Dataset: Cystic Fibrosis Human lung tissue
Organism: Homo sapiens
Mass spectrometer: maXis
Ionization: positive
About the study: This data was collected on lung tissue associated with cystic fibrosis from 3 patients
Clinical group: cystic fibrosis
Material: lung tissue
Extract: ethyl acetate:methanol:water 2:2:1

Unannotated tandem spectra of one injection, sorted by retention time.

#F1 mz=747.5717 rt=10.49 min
{125.0003, 36} {184.0726, 999} {185.0756, 63} {603.5330, 81} {604.5365, 43} {743.5302, 72} {744.5295, 126} {744.5709, 49} {745.5372, 54} {747.5745, 171}

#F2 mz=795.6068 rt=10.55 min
{125.0007, 48} {146.9810, 32} {184.0729, 999} {185.0749, 67} {791.5728, 59} {792.5845, 74} {793.5887, 54} {795.6053, 130}

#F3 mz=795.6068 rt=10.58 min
{146.9818, 48} {184.0732, 999} {185.0758, 68} {791.5749, 43} {792.5836, 49} {793.5835, 42} {795.6058, 124}

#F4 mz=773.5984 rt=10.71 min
{124.9997, 61} {184.0722, 999} {185.0755, 134} {186.0760, 79} {769.5906, 295} {770.5927, 257} {771.5977, 88} {773.5892, 34}

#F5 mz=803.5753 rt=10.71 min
{146.9822, 854} {184.0716, 999} {601.5145, 250} {602.5281, 100} {619.4794, 130} {623.5042, 749} {624.5079, 253} {731.4880, 92} {745.4879, 144} {747.4940, 655} {748.4948, 281} {757.5028, 145} {758.5279, 166} {790.5577, 255} {791.5801, 103} {794.6005, 119} {795.5881, 104} {799.6252, 146} {800.5704, 125} {800.6470, 100} {801.6631, 92}

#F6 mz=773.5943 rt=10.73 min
{124.9993, 32} {184.0723, 999} {185.0753, 185} {186.0743, 66} {769.5927, 304} {770.5994, 221} {771.5972, 56} {773.5890, 47}

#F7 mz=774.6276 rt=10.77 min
{125.0002, 52} {146.9805, 72} {184.0726, 999} {185.0743, 178} {186.0777, 124} {390.2808, 55} {742.5381, 40} {754.5367, 40} {758.5478, 42} {768.5698, 47} {770.5914, 230} {771.6034, 119} {772.5878, 200}

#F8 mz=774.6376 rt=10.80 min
{146.9821, 55} {184.0719, 999} {185.0751, 62} {186.0790, 56} {389.3032, 36} {764.5574, 38} {768.5335, 33} {768.5970, 54} {770.5880, 182} {771.5942, 168} {772.5900, 202}

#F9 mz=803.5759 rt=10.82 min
{146.9811, 513} {184.0724, 999} {185.0759, 139} {601.5178, 290} {621.4814, 105} {623.4984, 703} {624.4967, 239} {625.5009, 125} {633.5284, 96} {731.4979, 137} {733.5097, 143} {747.4854, 231} {748.4871, 160} {757.5181, 164} {784.5838, 166} {790.5729, 538} {791.5776, 211} {794.5909, 187} {795.6140, 92} {799.6580, 102} {801.6659, 139}

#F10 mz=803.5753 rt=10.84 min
{146.9810, 413} {184.0721, 999} {185.0714, 90} {601.5204, 118} {621.4877, 93} {623.4952, 471} {624.5054, 261} {634.5198, 100} {635.5098, 93} {731.4982, 117} {732.4789, 96} {743.5028, 151} {744.5158, 141} {747.4931, 347} {748.4946, 231} {757.5092, 190} {768.5615, 134} {784.5906, 123} {790.5663, 166} {791.5732, 223} {794.6067, 177} {800.5598, 155} {800.6595, 182} {801.5739, 249}

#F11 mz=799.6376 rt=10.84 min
{124.9993, 30} {146.9797, 49} {184.0723, 999} {185.0754, 199} {186.0747, 49} {781.5359, 39} {790.5793, 36} {795.6086, 342} {796.6090, 330} {797.6063, 104}

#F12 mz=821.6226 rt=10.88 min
{146.9793, 178} {184.0714, 999} {185.0778, 141} {612.5173, 45} {613.5429, 48} {634.5158, 45} {754.5468, 54} {757.5279, 59} {758.5214, 50} {759.5280, 69} {790.5516, 48} {791.5872, 59} {816.5751, 43} {817.5891, 301} {818.5951, 225} {819.5982, 169}

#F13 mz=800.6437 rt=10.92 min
{146.9824, 168} {184.0722, 999} {185.0757, 167} {186.0758, 137} {607.5018, 69} {731.4915, 53} {757.5059, 46} {780.5501, 86} {781.5426, 47} {785.5875, 65} {790.5712, 102} {791.5840, 90} {794.6154, 62} {796.6074, 380} {797.6105, 108} {798.6324, 133}

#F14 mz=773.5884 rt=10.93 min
{124.9984, 64} {146.9809, 40} {184.0720, 999} {185.0753, 217} {186.0746, 45} {769.5912, 245} {770.5942, 265} {771.6028, 92} {773.5895, 69}

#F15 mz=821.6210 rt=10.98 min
{124.9982, 64} {146.9814, 92} {184.0718, 999} {185.0741, 69} {634.5203, 53} {758.5317, 42} {759.5256, 63} {806.5842, 37} {807.5795, 39} {816.5963, 57} {817.5818, 183} {818.5886, 325} {819.5940, 94} {821.6183, 150}

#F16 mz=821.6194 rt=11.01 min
{146.9817, 81} {184.0722, 999} {185.0769, 119} {634.5216, 67} {635.5175, 62} {758.5071, 39} {759.5117, 46} {806.5444, 56} {817.5847, 184} {818.5864, 234} {819.5936, 125} {821.6215, 263}

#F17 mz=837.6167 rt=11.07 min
{125.0002, 66} {146.9797, 72} {184.0716, 999} {185.0750, 80} {264.2653, 50} {650.4999, 46} {652.5956, 39} {653.5986, 37} {768.5516, 38} {769.5441, 37} {833.5696, 87} {834.5928, 194} {835.6032, 187} {837.6218, 132}

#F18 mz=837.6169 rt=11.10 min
{124.9996, 59} {146.9819, 127} {184.0728, 999} {185.0742, 97} {264.2641, 31} {652.6000, 52} {653.5419, 35} {816.5819, 49} {833.5867, 74} {834.5989, 181} {835.6061, 108} {837.6190, 157}

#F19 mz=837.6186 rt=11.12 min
{125.0009, 54} {146.9799, 84} {184.0726, 999} {185.0760, 118} {653.6069, 71} {816.5991, 32} {833.5916, 78} {834.5953, 170} {835.5964, 96} {837.6177, 152}

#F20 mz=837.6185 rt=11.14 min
{124.9978, 38} {146.9825, 45} {184.0727, 999} {185.0759, 93} {652.6006, 47} {833.5856, 58} {834.6014, 158} {835.5966, 59} {835.6592, 66} {837.6224, 130}

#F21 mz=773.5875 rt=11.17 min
{184.0725, 999} {185.0756, 160} {769.5895, 167} {770.5938, 154} {771.5896, 63} {773.5865, 145}

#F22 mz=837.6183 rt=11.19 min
{125.0005, 30} {146.9813, 47} {184.0727, 999} {185.0766, 89} {652.5980, 45} {833.5876, 105} {834.5957, 94} {835.6041, 57} {837.6213, 114}

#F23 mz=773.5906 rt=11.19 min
{125.0015, 33} {184.0727, 999} {185.0762, 130} {769.5913, 170} {770.5969, 120} {771.5934, 59} {773.5873, 111}

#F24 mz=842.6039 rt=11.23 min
{133.0964, 50} {146.9813, 381} {184.0728, 436} {185.0799, 78} {637.5581, 124} {659.5352, 219} {660.5405, 111} {661.5609, 50} {783.5336, 148} {784.5372, 104} {785.5298, 104} {838.6285, 175} {839.6016, 74} {839.6475, 74} {840.5887, 178} {842.6058, 999}

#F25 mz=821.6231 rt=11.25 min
{146.9809, 55} {184.0726, 999} {185.0742, 51} {817.5854, 69} {818.5968, 92} {819.5997, 33} {821.6186, 170}

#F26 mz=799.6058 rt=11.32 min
{146.9815, 40} {184.0719, 999} {185.0748, 128} {186.0753, 67} {790.5793, 41} {795.6097, 270} {796.6097, 234} {797.6111, 99} {799.6030, 35}

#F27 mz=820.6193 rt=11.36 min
{125.0004, 37} {146.9800, 76} {184.0729, 999} {185.0756, 87} {816.5845, 67} {817.5879, 73} {818.5995, 49} {820.6205, 286}

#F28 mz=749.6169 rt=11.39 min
{125.0003, 39} {184.0726, 999} {185.0761, 138} {186.0763, 42} {361.2702, 96} {362.2769, 34} {392.2899, 126} {484.2823, 32} {604.5293, 33} {611.5367, 34} {745.5914, 189} {746.5775, 228} {747.5802, 140}

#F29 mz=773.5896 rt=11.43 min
{125.0005, 43} {184.0734, 999} {185.0756, 87} {769.5937, 48} {770.6021, 111} {771.6129, 88} {773.5924, 75}

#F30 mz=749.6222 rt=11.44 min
{184.0731, 999} {185.0755, 120} {186.0788, 66} {361.2726, 74} {392.2903, 84} {611.5384, 39} {612.5527, 32} {745.5901, 156} {746.5840, 193} {747.5873, 123} {749.6194, 51}
